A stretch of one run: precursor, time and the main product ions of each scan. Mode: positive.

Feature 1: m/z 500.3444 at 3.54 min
strong (over 10%): m/z 185.0242; 185.1656; 200.0659; 201.1200; 213.1648; 231.2183; 235.0606; 239.1454; 241.0744; 247.0311; 249.0558; 265.1102; 273.2205; 280.1333; 301.1620; 312.9706; 445.1683; 498.2739

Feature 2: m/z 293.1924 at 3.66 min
strong (over 10%): m/z 184.1177; 186.1355; 187.0734; 202.1065; 212.0974; 215.0923; 219.1547; 230.1091; 233.1169; 238.0863; 243.0982; 248.0449; 248.0880; 248.1131; 257.1169; 258.1266; 275.1008; 291.1328

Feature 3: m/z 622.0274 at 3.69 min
strong (over 10%): m/z 233.0784; 251.1272; 273.1529; 299.0908; 321.1393; 355.1516; 403.8349; 424.1117; 437.0907; 463.1816; 502.0729; 502.1802; 530.1749; 578.2799; 589.2034; 602.1643; 620.2986; 622.0262

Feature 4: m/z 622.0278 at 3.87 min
strong (over 10%): m/z 235.1295; 253.1354; 293.2270; 321.1070; 339.0699; 375.2389; 413.1063; 434.2516; 470.1223; 497.2350; 553.0968; 559.2809; 578.2377; 586.6872; 603.2845; 604.2906; 605.7240; 622.0277

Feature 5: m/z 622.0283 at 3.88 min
strong (over 10%): m/z 177.0894; 201.1097; 246.1582; 252.1129; 253.1137; 257.1608; 279.0804; 289.2215; 327.1617; 377.2350; 397.2708; 429.2343; 463.1632; 593.2673; 601.1805; 605.2852; 620.3182; 622.0231

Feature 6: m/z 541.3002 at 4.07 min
strong (over 10%): m/z 249.1159; 256.1393; 261.1610; 335.1854; 365.1621; 367.1903; 398.1188; 415.2180; 483.7782; 539.2809; 541.2946
weak (up to 10%): m/z 232.0200; 243.2110; 274.1370; 285.0587; 327.1535; 418.1784; 489.6600

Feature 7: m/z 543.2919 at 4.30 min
strong (over 10%): m/z 195.1751; 205.0688; 227.1089; 233.1525; 266.1365; 289.2137; 310.1104; 325.0583; 349.1755; 367.1751; 378.7566; 389.2210; 389.2523; 413.6905; 442.0137; 485.2512; 486.2501; 543.2852

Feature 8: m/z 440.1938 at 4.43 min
strong (over 10%): m/z 183.1188; 203.1798; 221.1938; 235.1112; 236.1380; 239.2002; 257.2102; 273.1812; 279.1799; 304.1520; 314.2387; 325.2256; 334.2046; 338.1940; 353.1528; 356.2235; 358.2059; 367.2248

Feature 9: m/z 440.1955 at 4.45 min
strong (over 10%): m/z 203.1816; 204.1935; 221.1877; 222.1962; 228.1016; 239.1996; 241.2028; 257.2122; 267.1349; 268.2253; 276.0307; 278.0952; 279.9528; 303.9391; 309.1909; 314.2319; 423.2847; 424.1635

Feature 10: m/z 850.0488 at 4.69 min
strong (over 10%): m/z 808.0002; 809.0079; 810.0016
weak (up to 10%): m/z 288.1387; 322.2290; 416.1113; 433.2571; 448.1626; 455.2669; 460.0923; 488.9222; 499.3149; 519.2633; 521.2189; 523.3004; 589.2595; 693.9966; 847.3956

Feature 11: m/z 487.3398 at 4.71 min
strong (over 10%): m/z 199.1102; 226.1286; 250.1343; 255.0630; 255.1237; 267.1424; 281.2202; 297.2244; 299.1252; 311.1207; 316.2332; 341.2174; 366.0779; 419.2115; 425.2740; 469.3242; 470.3312; 487.3449

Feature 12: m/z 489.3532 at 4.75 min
strong (over 10%): m/z 187.1415; 195.1099; 201.1678; 231.1421; 241.1215; 274.1859; 277.1932; 281.1756; 284.1700; 361.2229; 375.2700; 407.2884; 415.2460; 436.3507; 443.1921; 453.3314; 487.2955; 489.3585

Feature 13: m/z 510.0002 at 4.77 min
strong (over 10%): m/z 185.1703; 201.0067; 229.1292; 245.0855; 253.1215; 254.1228; 271.1314; 276.9797; 344.7006; 349.1712; 386.2756; 427.2700; 431.2079; 439.3147; 453.2348; 491.2579; 507.2307; 507.3062

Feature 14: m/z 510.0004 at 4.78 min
strong (over 10%): m/z 235.9299; 277.1218; 283.1719; 291.0760; 295.0553; 299.1593; 317.1358; 339.1217; 351.2484; 352.1876; 357.2036; 401.1932; 410.3204; 412.2572; 453.2173; 455.2305; 455.2732; 491.2849

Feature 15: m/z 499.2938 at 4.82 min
strong (over 10%): m/z 193.0836; 197.1320; 213.1263; 269.1529; 271.0766; 302.9777; 305.1629; 319.1959; 357.1888; 365.2324; 385.2277; 385.2769; 399.2967; 433.9451; 448.1233; 465.2609; 496.0889; 497.3332

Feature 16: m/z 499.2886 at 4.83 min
strong (over 10%): m/z 167.0307; 173.1287; 175.1525; 187.1069; 224.1489; 239.1809; 253.0089; 255.1876; 263.1890; 290.1249; 291.2277; 295.1744; 313.1318; 343.2253; 421.1887; 437.1966; 481.2906; 499.2874

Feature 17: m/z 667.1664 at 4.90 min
strong (over 10%): m/z 262.2267; 317.0646; 361.1985; 456.3080
weak (up to 10%): m/z 251.1045; 264.0991; 274.0409; 310.1176; 318.0695; 384.3362; 391.1858; 459.2953; 478.2176; 547.1941; 549.2340; 589.2895; 622.0694; 648.3813

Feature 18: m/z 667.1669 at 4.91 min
strong (over 10%): m/z 233.1690; 234.9915; 241.1606; 262.1452; 302.0546; 303.1458; 317.0652; 318.0696; 326.0435; 330.2564; 438.1556; 441.2319; 511.2539; 561.2960; 608.3423
weak (up to 10%): m/z 319.0844; 580.5703; 651.1633

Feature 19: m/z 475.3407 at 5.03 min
strong (over 10%): m/z 213.1640; 234.9731; 239.1382; 247.1674; 277.1964; 280.2156; 281.1535; 285.2032; 351.2697; 365.2830; 379.2939; 413.3076; 415.3095; 425.0154; 439.3119; 457.3258; 458.3337; 475.3339

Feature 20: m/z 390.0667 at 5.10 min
strong (over 10%): m/z 197.1300; 203.1037; 219.0350; 227.0997; 231.1345; 239.0218; 240.0843; 247.0885; 257.1498; 297.2169; 304.2512; 317.1785; 324.9290; 325.0130; 343.0076; 361.0201; 366.1766; 379.0354

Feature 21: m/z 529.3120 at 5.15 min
strong (over 10%): m/z 234.0885; 351.0983; 424.4686; 527.3180; 529.3112
weak (up to 10%): m/z 172.0367; 185.1418; 187.1794; 219.1360; 245.1868; 255.1784; 273.0091; 282.2285; 293.2083; 391.2653; 423.2968; 456.0490; 467.2732

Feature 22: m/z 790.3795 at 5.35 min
strong (over 10%): m/z 267.1254; 387.1815; 388.1820; 409.1619; 410.1687
weak (up to 10%): m/z 249.1219; 268.1295; 281.1045; 317.2078; 381.1425; 389.1904; 390.1803; 482.6748; 521.3287; 524.2900; 657.2245; 729.6021; 768.5823

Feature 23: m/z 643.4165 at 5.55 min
strong (over 10%): m/z 293.1541; 300.0522; 333.2082; 334.2036; 335.2145; 641.2636
weak (up to 10%): m/z 227.1404; 267.1937; 335.2375; 367.1768; 444.9554; 527.1948; 553.2631; 561.4312; 569.1278; 571.3279; 581.2589; 582.2540

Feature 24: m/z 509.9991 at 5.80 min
strong (over 10%): m/z 181.1243; 191.9866; 202.1685; 216.1821; 247.1010; 295.1387; 322.2107; 368.9696; 371.9666; 386.9812; 395.9853; 410.8165; 413.3064; 414.4669; 426.4632; 434.4887; 443.4823; 480.9831

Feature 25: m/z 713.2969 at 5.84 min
strong (over 10%): m/z 191.1040; 211.1496; 267.1323; 271.1698; 309.1992; 395.2223; 437.2002; 438.2011; 455.0570; 461.4576; 518.5737; 593.2495; 595.2601; 601.2934; 653.2802; 654.2723; 680.4374; 713.2937

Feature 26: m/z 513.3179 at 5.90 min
strong (over 10%): m/z 213.1629; 221.1472; 239.1825; 301.2650; 349.2882; 353.1401; 357.1977; 360.9784; 381.1412; 422.2591; 435.3212; 441.0710; 444.2336; 451.0393; 463.1209; 478.2691; 511.2578; 513.3193

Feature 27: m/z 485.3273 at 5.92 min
strong (over 10%): m/z 173.1345; 177.1001; 190.1664; 210.1802; 215.1009; 226.0165; 227.1520; 250.9533; 282.1478; 284.9843; 347.0243; 396.2071; 428.2835; 451.2963; 467.3231; 469.2835; 482.3130; 485.3210

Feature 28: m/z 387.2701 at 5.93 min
strong (over 10%): m/z 387.2714
weak (up to 10%): m/z 185.1381; 197.1352; 208.1307; 215.1235; 217.1299; 224.1216; 229.0723; 233.1375; 271.1086; 275.1113; 282.3197; 291.1488; 297.0958; 301.1019; 315.1656; 347.0655; 374.1697

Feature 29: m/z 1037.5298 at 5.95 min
strong (over 10%): m/z 1037.5316
weak (up to 10%): m/z 213.0822; 276.1221; 293.1231; 294.1288; 416.3197; 524.2947; 640.7226; 649.1477; 745.3456; 750.2772; 775.3984; 826.7335; 914.4095; 984.3549; 997.5507; 1016.5504; 1034.9999

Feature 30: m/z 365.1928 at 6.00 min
strong (over 10%): m/z 191.1441; 217.0498; 227.0990; 233.0615; 275.1883; 284.2925; 285.2997; 320.1248; 321.1799; 321.2251; 347.1554; 353.1580; 363.2499; 365.1947
weak (up to 10%): m/z 211.1055; 255.0453; 331.0898; 339.2269

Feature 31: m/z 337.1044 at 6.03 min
strong (over 10%): m/z 193.0480; 217.0519; 291.2305; 337.1011
weak (up to 10%): m/z 113.0451; 164.9832; 210.0050; 235.0617; 237.0633; 240.1379; 245.2297; 254.0984; 264.0725; 281.1993; 285.0582; 286.0694; 288.1968; 319.2243

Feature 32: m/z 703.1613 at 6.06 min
strong (over 10%): m/z 219.0419; 266.1909; 285.0206; 285.0725; 389.0490; 390.0503; 407.0569; 408.0620; 409.0588; 410.0595
weak (up to 10%): m/z 267.0521; 282.1606; 337.1046; 344.2227; 371.0755; 483.1047; 551.0258; 666.3755

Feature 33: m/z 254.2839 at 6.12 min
strong (over 10%): m/z 202.1180; 202.9967; 220.0401; 254.2822

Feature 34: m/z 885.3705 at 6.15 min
strong (over 10%): m/z 282.0401; 300.2068; 383.2172; 520.5269; 550.6727; 554.0523; 650.7759; 825.3710; 854.4233; 885.3746
weak (up to 10%): m/z 177.0894; 365.1981; 561.0517; 641.3925; 671.4627; 765.3201; 826.3376; 870.9807

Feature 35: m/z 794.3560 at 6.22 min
strong (over 10%): m/z 734.3392; 735.3433; 794.3531
weak (up to 10%): m/z 258.0023; 304.9973; 359.1949; 390.0479; 399.9853; 410.6585; 494.2555; 589.1171; 644.1107; 674.3038; 675.3177; 703.1779; 719.1534; 741.9927; 792.4863

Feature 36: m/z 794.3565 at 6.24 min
strong (over 10%): m/z 292.2146; 293.2060; 674.3311; 699.2635; 734.3348; 735.3237; 736.3314; 794.3495
weak (up to 10%): m/z 205.1180; 274.9602; 308.2225; 310.9126; 375.0017; 468.8651; 491.9944; 626.9987; 635.2612; 700.7313

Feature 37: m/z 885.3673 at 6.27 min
strong (over 10%): m/z 243.1669; 295.2263; 383.2181; 400.2007; 656.6336; 739.2562; 767.4388; 781.2422; 825.3447; 885.3744
weak (up to 10%): m/z 257.1054; 264.1632; 400.9098; 446.2722; 513.2418; 595.7067; 651.0747; 713.0184

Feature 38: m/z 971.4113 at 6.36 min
strong (over 10%): m/z 482.0697; 573.2273; 825.2003; 911.3962; 912.3950; 971.4077
weak (up to 10%): m/z 349.2187; 387.1000; 531.1072; 556.2495; 615.3654; 638.1932; 678.3682; 686.4208; 711.4743; 792.3531; 960.8478; 966.7003

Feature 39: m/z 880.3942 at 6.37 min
strong (over 10%): m/z 820.3749; 821.3807; 880.3932
weak (up to 10%): m/z 230.1307; 231.0347; 552.6307; 556.2087; 578.0142; 627.3308; 651.0756; 660.2713; 684.3386; 701.3275; 704.9677; 759.4757; 761.3643; 839.2150; 846.4956

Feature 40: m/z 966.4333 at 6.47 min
strong (over 10%): m/z 425.0680; 586.3223; 624.7255; 906.4241; 966.4303
weak (up to 10%): m/z 198.1429; 233.1356; 454.6563; 465.2982; 507.2805; 540.3358; 547.3850; 559.3577; 628.3753; 671.2290; 722.8610; 759.8618; 922.0081

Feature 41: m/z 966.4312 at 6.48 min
strong (over 10%): m/z 906.4044; 922.0012; 966.4305
weak (up to 10%): m/z 197.1248; 322.1493; 345.2381; 525.3103; 553.0596; 578.3990; 668.0299; 706.9150; 713.7084; 738.8978; 847.4183; 892.0577; 907.4021; 913.3394; 930.9587

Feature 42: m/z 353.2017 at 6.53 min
strong (over 10%): m/z 179.0327; 187.0149; 200.1250; 291.1143; 301.2180; 312.3566; 317.1789; 317.2693; 335.1892; 336.1901; 353.1976
weak (up to 10%): m/z 239.2747; 255.0796; 261.1442; 283.0823; 331.2300; 336.2871

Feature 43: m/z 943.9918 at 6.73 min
strong (over 10%): m/z 223.0851; 247.0804; 295.1552; 307.0279; 363.3787; 386.9790; 388.2403; 390.1609; 463.1695; 474.2835; 500.0363; 508.2495; 570.9873; 681.6025; 714.9074; 744.2487; 811.6949; 944.0013

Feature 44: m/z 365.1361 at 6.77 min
strong (over 10%): m/z 243.1024; 365.1362
weak (up to 10%): m/z 230.9073; 231.0230; 238.2445; 251.0782; 264.1972; 284.2917; 323.2218; 351.1917; 363.1543

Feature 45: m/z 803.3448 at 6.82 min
strong (over 10%): m/z 207.0658; 330.0146; 352.1691; 360.2033; 476.7120; 480.2688; 490.2659; 518.2734; 595.4009; 600.4841; 613.6101; 623.2900; 630.0057; 683.3289; 684.3106; 743.3457; 803.3438
weak (up to 10%): m/z 292.0145

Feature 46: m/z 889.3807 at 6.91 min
strong (over 10%): m/z 199.9780; 222.1267; 358.0283; 372.2203; 394.7094; 402.2688; 520.7269; 555.6729; 557.5416; 589.2763; 598.4323; 599.0202; 599.8252; 760.4946; 829.3606; 830.3808; 887.4594; 889.3789

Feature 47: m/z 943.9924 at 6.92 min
strong (over 10%): m/z 234.0884; 239.1528; 300.3033; 310.2050; 333.1637; 349.1628; 354.8666; 370.2869; 435.2748; 460.2021; 483.3837; 522.2795; 646.9963; 681.8619; 725.7865; 777.4281; 918.9890; 943.9895

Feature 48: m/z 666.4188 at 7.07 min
strong (over 10%): m/z 223.1120; 261.1828; 264.0888; 273.2163; 277.0786; 281.1852; 308.7606; 313.1800; 331.1387; 332.2243; 371.2352; 375.2199; 391.1517; 432.2742; 434.1988; 501.3032; 634.2910; 666.4270

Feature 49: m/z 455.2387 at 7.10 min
strong (over 10%): m/z 177.1635; 215.1205; 246.1909; 270.0952; 283.2090; 295.2122; 313.2457; 353.1970; 373.2271; 455.2408
weak (up to 10%): m/z 186.8257; 213.1687; 228.1064; 261.1325; 350.8407; 355.1679; 430.1207; 438.3546

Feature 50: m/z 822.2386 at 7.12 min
strong (over 10%): m/z 309.0743; 310.0787; 311.0854; 703.1935; 704.1940; 822.2398
weak (up to 10%): m/z 215.0310; 291.0670; 292.0665; 321.0720; 400.1275; 427.1173; 565.1818; 585.1484; 586.1578; 639.1753; 705.1966; 706.1935

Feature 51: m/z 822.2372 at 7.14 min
strong (over 10%): m/z 292.0629; 309.0744; 310.0784; 311.0851; 399.1191; 585.1544; 703.1940; 704.1981; 705.2043; 822.2377
weak (up to 10%): m/z 182.1133; 215.0424; 291.0642; 312.0870; 321.0720; 400.1217; 586.1578; 685.1857

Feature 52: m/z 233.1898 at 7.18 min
strong (over 10%): m/z 201.1262; 217.1577; 218.1618; 233.1917
weak (up to 10%): m/z 172.0887; 173.0965; 174.1411; 185.1383; 187.1088; 188.1239; 189.1218; 199.1504; 203.1502

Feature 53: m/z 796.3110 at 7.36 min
strong (over 10%): m/z 309.0767; 310.0782; 399.1182
weak (up to 10%): m/z 291.0617; 321.0781; 400.1249; 525.1895

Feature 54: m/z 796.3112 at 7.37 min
strong (over 10%): m/z 309.0746; 310.0775; 399.1216
weak (up to 10%): m/z 215.0319; 291.0659; 311.0772; 321.0733; 400.1240; 703.1893

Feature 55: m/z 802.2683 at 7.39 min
strong (over 10%): m/z 187.0393; 216.0426; 221.1174; 243.2099; 309.0761; 311.0787; 398.8400; 441.1729; 555.2366; 585.1788; 670.7692; 683.2283; 684.2235; 703.1922; 704.1982; 705.2161; 745.2388; 799.2090

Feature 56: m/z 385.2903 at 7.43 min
strong (over 10%): m/z 205.0391; 245.0384; 296.7297; 338.0298; 339.2175; 361.9755; 367.2353; 385.2922
weak (up to 10%): m/z 173.1322; 182.9139; 192.9099; 267.1664; 275.1483; 309.1729; 333.2093; 370.0799

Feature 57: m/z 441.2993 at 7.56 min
strong (over 10%): m/z 202.0551; 205.0833; 205.1081; 206.0929; 218.1327; 218.1583; 226.1308; 241.1243; 253.1309; 255.1403; 264.1544; 270.1683; 270.8577; 295.2394; 310.1864; 353.3481; 408.3003; 432.1311

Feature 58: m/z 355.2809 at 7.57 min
strong (over 10%): m/z 181.0515; 243.0583; 279.9160; 295.1917; 311.1877; 313.1994; 319.1890; 355.2785

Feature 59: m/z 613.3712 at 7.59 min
strong (over 10%): m/z 209.1146; 595.3626; 613.3666
weak (up to 10%): m/z 177.0216; 208.0554; 238.0866; 247.7397; 265.1967; 286.0054; 297.1917; 322.1562; 355.2054; 433.3649; 443.0503; 443.1586; 499.3025; 515.1245; 596.3694

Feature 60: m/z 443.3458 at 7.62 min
strong (over 10%): m/z 190.1177; 191.1532; 243.1867; 269.2341; 283.1978; 285.1733; 308.2422; 311.2810; 318.2050; 340.3112; 351.1922; 352.3066; 385.2256; 398.3105; 407.2790; 413.3299; 414.3494; 425.3313

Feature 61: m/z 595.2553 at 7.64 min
strong (over 10%): m/z 521.2466; 535.2408; 536.2301; 553.2817; 554.2791; 566.2422; 567.2565; 593.3257
weak (up to 10%): m/z 191.1218; 217.1562; 289.2191; 340.2264; 402.2143; 412.2163; 466.2291; 498.3705; 540.8442; 552.2300

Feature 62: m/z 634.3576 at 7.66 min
strong (over 10%): m/z 176.1800; 186.1337; 260.1566; 261.1680; 275.1467; 294.2131; 298.2144; 320.1886; 362.0736; 377.0932; 462.2134; 473.0379; 493.3744; 514.3090; 519.2518; 574.3250; 575.3376; 634.3632

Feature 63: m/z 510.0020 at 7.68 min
strong (over 10%): m/z 259.1261; 267.1909; 271.1950; 274.1147; 276.1603; 282.1943; 313.1878; 319.0863; 326.1126; 371.2081; 378.1052; 386.2599; 440.2388; 491.2555; 491.8893; 507.2700; 507.3401; 508.2764

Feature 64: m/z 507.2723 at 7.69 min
strong (over 10%): m/z 507.2694
weak (up to 10%): m/z 173.0657; 193.0825; 199.1497; 207.1694; 223.1275; 227.1337; 229.9195; 230.1599; 263.1766; 269.1083; 277.0715; 369.2227; 387.2605; 392.3151; 437.3196; 469.2997; 505.3362

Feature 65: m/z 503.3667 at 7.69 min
strong (over 10%): m/z 195.1362; 241.2018; 248.8118; 251.1279; 281.1322; 298.8127; 307.1803; 321.2375; 358.2058; 363.2831; 365.2696; 368.9087; 378.0697; 411.3091; 423.8541; 443.1035; 445.3179; 473.2866

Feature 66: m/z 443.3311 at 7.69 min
strong (over 10%): m/z 201.1743; 255.0809; 259.2042; 261.1435; 435.6778; 441.2139; 443.3296
weak (up to 10%): m/z 180.0876; 205.1225; 207.1392; 251.1690; 283.2621; 307.2412; 313.2128; 331.1070; 353.2094; 367.2676; 400.6597

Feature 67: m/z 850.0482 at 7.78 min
strong (over 10%): m/z 184.0747; 808.0004; 808.9988
weak (up to 10%): m/z 272.9261; 295.2050; 335.2255; 377.1858; 457.2977; 521.3107; 554.3048; 589.5291; 603.4023; 615.3608; 652.2444; 675.9721; 772.3641; 809.9917; 846.6097

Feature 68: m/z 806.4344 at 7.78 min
strong (over 10%): m/z 199.1091; 227.0896; 255.2142; 258.1496; 285.0818; 312.1959; 336.2096; 359.2186; 502.3067; 520.2928; 535.4662; 675.3177; 720.8861; 746.4089; 747.4007; 751.3774; 803.4485; 806.4265

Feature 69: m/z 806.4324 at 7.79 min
strong (over 10%): m/z 175.1460; 184.0747; 272.2518; 294.1838; 312.2000; 313.1902; 327.2703; 330.2040; 372.2112; 393.2217; 505.3735; 508.2248; 512.2961; 634.2726; 686.3752; 742.3878; 746.4086; 806.4241

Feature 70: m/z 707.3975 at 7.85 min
strong (over 10%): m/z 707.3963
weak (up to 10%): m/z 184.0741; 184.1132; 186.1187; 217.1223; 241.0407; 306.1825; 307.0802; 374.1376; 378.3489; 398.3495; 407.3413; 409.1611; 458.2246; 524.3112; 532.0828; 698.4439; 705.4605

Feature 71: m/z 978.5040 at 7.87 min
strong (over 10%): m/z 261.1488; 267.1713; 290.2006; 335.1281; 369.2047; 421.3075; 425.2378; 431.2674; 484.2220; 489.7538; 507.2343; 518.2966; 519.3375; 736.5601; 785.9005; 861.4713; 918.4904; 978.5137

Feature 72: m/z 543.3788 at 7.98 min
strong (over 10%): m/z 210.0666; 218.0362; 230.0799; 249.0443; 270.0865; 271.0915; 302.2478; 313.2007; 371.2449; 390.2498; 413.3177; 415.1304; 447.2904; 448.2862; 483.2226; 489.5049; 505.3380; 527.4392

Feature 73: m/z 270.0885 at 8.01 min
strong (over 10%): m/z 185.1353; 225.0803; 227.0703; 227.1633; 228.0743; 240.0795; 241.0900; 255.0676; 270.0899
weak (up to 10%): m/z 179.0825; 209.0567; 227.1421

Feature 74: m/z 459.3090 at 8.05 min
strong (over 10%): m/z 173.0969; 189.0956; 191.1048; 223.0675; 231.1074; 239.1521; 259.1661; 315.2300; 442.3232; 443.3322; 459.3039
weak (up to 10%): m/z 202.1451; 204.1311; 249.2126; 271.2190; 325.3087; 411.3293; 457.2887

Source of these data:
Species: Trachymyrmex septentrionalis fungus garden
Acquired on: maXis
Material: fungus garden
Extract: dichloromethane/methanol
Method: C18 reversed phase, ESI, maXis Q-TOF
Study: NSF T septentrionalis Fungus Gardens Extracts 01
